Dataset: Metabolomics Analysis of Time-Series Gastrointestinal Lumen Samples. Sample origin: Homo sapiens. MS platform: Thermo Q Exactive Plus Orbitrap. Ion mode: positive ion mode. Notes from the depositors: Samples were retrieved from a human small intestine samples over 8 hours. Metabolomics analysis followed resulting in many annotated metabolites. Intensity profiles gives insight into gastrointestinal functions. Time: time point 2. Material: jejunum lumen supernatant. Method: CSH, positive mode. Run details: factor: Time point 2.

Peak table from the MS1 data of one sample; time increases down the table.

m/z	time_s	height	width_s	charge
167.0134	32	1.2e5	36	-
294.2438	32	1.0e5	3	-
299.1113	32	9.6e4	2	-
377.2309	32	8.6e4	3	-
293.1967	32	8.1e4	2	-
353.1946	32	3.6e5	2	-
336.2030	32	2.3e5	2	-
341.1582	32	1.9e5	2	-
301.1656	32	8.8e4	2	-
123.0808	33	2.6e5	3	-
240.1967	33	1.3e5	5	-
268.1894	33	9.3e4	2	-
137.0965	33	9.1e4	3	-
315.3017	33	3.9e5	2	-
266.1529	33	3.9e5	3	-
212.0205	33	1.8e5	2	-
214.9574	33	1.3e5	4	-
301.2859	33	1.2e5	3	-
213.2286	33	1.2e5	6	-
338.2184	33	1.1e5	2	-
183.1749	33	1.1e5	2	-
477.3678	33	1.0e5	2	-
246.2438	33	9.5e4	5	-
286.2497	33	9.4e4	2	-
279.1592	33	7.5e4	5	-
272.2341	34	3.6e5	3	-
329.3174	34	2.4e5	3	-
261.1107	34	2.1e5	1	-
163.0759	34	1.4e5	2	-
378.2861	34	9.6e4	2	-
165.1644	34	8.4e4	3	-
239.1287	34	8.2e4	2	-
310.2371	34	7.8e4	3	-
320.2080	34	3.6e5	2	-
292.2646	34	2.4e5	2	-
215.1280	34	2.1e5	2	-
271.1552	34	1.7e5	2	-
274.2022	34	7.6e4	3	-
380.2657	35	2.6e5	2	-
184.1703	35	1.8e5	2	-
